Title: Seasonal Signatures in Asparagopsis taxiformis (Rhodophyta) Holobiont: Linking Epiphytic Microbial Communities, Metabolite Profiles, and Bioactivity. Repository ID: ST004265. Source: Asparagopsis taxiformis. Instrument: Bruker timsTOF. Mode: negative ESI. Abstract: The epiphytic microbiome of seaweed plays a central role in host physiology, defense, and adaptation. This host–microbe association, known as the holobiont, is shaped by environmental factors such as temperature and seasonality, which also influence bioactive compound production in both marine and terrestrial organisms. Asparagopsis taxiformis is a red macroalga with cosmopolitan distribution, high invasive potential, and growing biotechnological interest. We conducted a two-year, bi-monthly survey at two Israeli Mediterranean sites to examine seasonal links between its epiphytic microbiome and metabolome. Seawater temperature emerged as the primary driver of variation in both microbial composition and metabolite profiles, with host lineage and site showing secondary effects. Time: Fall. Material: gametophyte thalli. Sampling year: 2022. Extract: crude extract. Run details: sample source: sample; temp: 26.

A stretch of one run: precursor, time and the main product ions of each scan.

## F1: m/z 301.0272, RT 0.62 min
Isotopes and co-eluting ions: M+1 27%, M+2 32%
ProductMz	Height
159.0157	100
181.9453	18

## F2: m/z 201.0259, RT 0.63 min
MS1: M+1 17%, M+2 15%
ProductMz	Height
113.0477	27
157.0362	100
157.1307	19
158.0365	22

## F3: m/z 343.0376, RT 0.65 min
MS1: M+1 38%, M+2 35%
ProductMz	Height
201.0262	100

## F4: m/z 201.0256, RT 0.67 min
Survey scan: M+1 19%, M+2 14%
ProductMz	Height
113.0458	56
157.0348	100
158.0368	72

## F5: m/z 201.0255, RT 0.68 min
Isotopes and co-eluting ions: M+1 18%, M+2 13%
ProductMz	Height
113.0473	32
157.0366	100
158.0352	24

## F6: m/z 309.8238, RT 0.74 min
ProductMz	Height
119.0020	34
126.9059	84
266.8172	100

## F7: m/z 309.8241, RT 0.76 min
ProductMz	Height
126.9062	100
207.0264	46
217.9283	33
220.9286	32
266.8186	34

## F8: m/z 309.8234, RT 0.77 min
ProductMz	Height
126.9045	100

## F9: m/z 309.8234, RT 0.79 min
ProductMz	Height
126.9054	100
217.9263	33
223.4160	28
231.9210	30

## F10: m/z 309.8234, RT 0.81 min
ProductMz	Height
126.9056	100

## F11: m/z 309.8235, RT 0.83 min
ProductMz	Height
126.9054	100
218.9306	21
239.9057	17
266.8199	17

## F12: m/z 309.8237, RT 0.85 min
ProductMz	Height
126.9060	100
253.9213	31

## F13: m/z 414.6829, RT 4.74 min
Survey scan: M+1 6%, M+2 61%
ProductMz	Height
310.8769	100

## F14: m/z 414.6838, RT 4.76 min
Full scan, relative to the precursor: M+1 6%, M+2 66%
ProductMz	Height
245.9520	91
368.8830	100

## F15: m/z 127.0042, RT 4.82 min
ProductMz	Height
126.9049	100

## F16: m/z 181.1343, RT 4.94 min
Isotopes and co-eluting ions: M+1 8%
ProductMz	Height
100.9740	100

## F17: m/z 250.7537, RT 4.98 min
ProductMz	Height
162.0186	61
162.9611	100
188.9379	59

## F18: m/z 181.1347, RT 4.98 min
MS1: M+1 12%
ProductMz	Height
100.9734	100

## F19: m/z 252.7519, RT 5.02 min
ProductMz	Height
195.0539	100

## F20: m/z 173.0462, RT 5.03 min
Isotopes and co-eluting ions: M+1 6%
ProductMz	Height
136.9366	100

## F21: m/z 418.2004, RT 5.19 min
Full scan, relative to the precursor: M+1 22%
ProductMz	Height
190.0999	100
191.0967	58
252.0854	54
294.9015	61
418.1964	71

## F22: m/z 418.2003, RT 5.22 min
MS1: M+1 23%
ProductMz	Height
141.0145	41
163.0849	62
190.0998	88
252.0909	54
294.9075	62
310.1316	63
347.1566	41
378.8748	47
418.2041	100

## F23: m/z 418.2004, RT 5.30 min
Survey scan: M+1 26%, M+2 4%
ProductMz	Height
140.9658	22
163.0879	25
190.0984	53
294.9062	31
418.2036	100

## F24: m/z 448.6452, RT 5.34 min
ProductMz	Height
242.8208	100

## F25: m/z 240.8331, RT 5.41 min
ProductMz	Height
222.0669	100
223.0686	24

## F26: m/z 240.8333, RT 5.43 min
ProductMz	Height
132.9826	64
222.0697	100
223.0595	91

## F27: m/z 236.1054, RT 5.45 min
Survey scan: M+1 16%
ProductMz	Height
192.1140	100

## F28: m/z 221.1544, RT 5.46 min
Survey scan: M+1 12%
ProductMz	Height
182.9221	68
221.1564	100

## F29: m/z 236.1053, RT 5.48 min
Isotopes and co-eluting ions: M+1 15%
ProductMz	Height
148.0512	75
177.0934	100
192.1171	79

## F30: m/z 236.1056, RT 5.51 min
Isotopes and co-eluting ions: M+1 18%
ProductMz	Height
219.1019	100

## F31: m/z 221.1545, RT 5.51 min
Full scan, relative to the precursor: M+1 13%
ProductMz	Height
221.1570	100

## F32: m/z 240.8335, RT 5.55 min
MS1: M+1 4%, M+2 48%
ProductMz	Height
132.9814	100

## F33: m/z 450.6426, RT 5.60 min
ProductMz	Height
206.8010	23
208.8042	32
252.7526	100

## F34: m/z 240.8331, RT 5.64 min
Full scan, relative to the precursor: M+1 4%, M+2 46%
ProductMz	Height
191.0086	100

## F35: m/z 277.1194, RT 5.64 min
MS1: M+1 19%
ProductMz	Height
177.0673	100
277.1165	25

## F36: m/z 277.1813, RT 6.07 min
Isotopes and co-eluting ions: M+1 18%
ProductMz	Height
205.1599	100
277.1832	84

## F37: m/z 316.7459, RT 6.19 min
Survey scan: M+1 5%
ProductMz	Height
238.0496	100

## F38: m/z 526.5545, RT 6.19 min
ProductMz	Height
204.8060	31
206.8034	100
208.8020	26
248.7528	12
250.7535	77
252.7530	44
274.7913	17
276.7980	19

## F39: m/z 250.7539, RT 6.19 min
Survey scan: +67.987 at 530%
ProductMz	Height
188.9389	100

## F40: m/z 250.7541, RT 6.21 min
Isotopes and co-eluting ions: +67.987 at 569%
ProductMz	Height
162.9604	70
188.9395	100

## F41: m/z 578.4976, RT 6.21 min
ProductMz	Height
240.8322	3
242.8321	7
252.7511	67
254.7497	100
255.7493	3
320.7443	5
322.7387	11

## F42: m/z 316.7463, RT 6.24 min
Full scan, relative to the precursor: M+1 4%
ProductMz	Height
316.7437	100

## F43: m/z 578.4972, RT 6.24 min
ProductMz	Height
242.8309	5
252.7524	52
254.7500	100
320.7439	4
322.7404	6

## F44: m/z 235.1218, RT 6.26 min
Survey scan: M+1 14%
ProductMz	Height
177.0914	51
207.1401	28
216.1025	30
220.0969	38
235.1192	100

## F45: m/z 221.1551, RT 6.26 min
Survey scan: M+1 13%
ProductMz	Height
220.1457	21
221.1549	100

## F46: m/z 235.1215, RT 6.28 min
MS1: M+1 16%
ProductMz	Height
177.0927	95
207.1394	47
220.0992	54
235.1232	100

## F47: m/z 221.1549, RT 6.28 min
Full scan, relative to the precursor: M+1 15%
ProductMz	Height
205.1236	28
221.1557	100

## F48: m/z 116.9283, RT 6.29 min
ProductMz	Height
116.9284	100

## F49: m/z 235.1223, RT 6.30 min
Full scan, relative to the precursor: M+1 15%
ProductMz	Height
177.0915	100
218.0960	24
235.1250	65

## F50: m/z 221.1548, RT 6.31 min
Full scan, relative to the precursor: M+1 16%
ProductMz	Height
221.1524	100

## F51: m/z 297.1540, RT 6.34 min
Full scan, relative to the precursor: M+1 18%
ProductMz	Height
297.1532	100

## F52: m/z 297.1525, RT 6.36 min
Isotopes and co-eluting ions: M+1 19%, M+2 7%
ProductMz	Height
197.0263	19
197.0313	16
297.1533	100

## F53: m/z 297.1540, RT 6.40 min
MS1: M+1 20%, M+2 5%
ProductMz	Height
197.0287	11
297.1531	100

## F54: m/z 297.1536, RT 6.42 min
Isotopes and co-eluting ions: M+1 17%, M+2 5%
ProductMz	Height
197.0278	13
297.1530	100

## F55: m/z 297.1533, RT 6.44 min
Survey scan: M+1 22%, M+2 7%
ProductMz	Height
197.0272	7
297.1520	100

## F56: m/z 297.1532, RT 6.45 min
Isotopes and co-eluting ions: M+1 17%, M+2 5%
ProductMz	Height
238.8615	8
297.1536	100

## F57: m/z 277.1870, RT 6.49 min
ProductMz	Height
277.1837	100

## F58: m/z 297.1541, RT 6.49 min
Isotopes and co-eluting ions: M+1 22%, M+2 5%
ProductMz	Height
198.0292	7
297.1537	100

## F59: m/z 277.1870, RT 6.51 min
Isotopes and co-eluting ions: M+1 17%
ProductMz	Height
277.1820	100

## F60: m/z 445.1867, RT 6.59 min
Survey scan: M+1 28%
ProductMz	Height
277.1827	100

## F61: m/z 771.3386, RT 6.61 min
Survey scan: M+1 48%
ProductMz	Height
115.0402	10
145.0513	34
146.0560	11
265.1098	100
266.1140	18
283.1182	9
385.1711	7

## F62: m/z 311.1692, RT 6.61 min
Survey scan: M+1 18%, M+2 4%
ProductMz	Height
311.1694	100

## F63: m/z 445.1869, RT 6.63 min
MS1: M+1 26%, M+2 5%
ProductMz	Height
277.1811	100
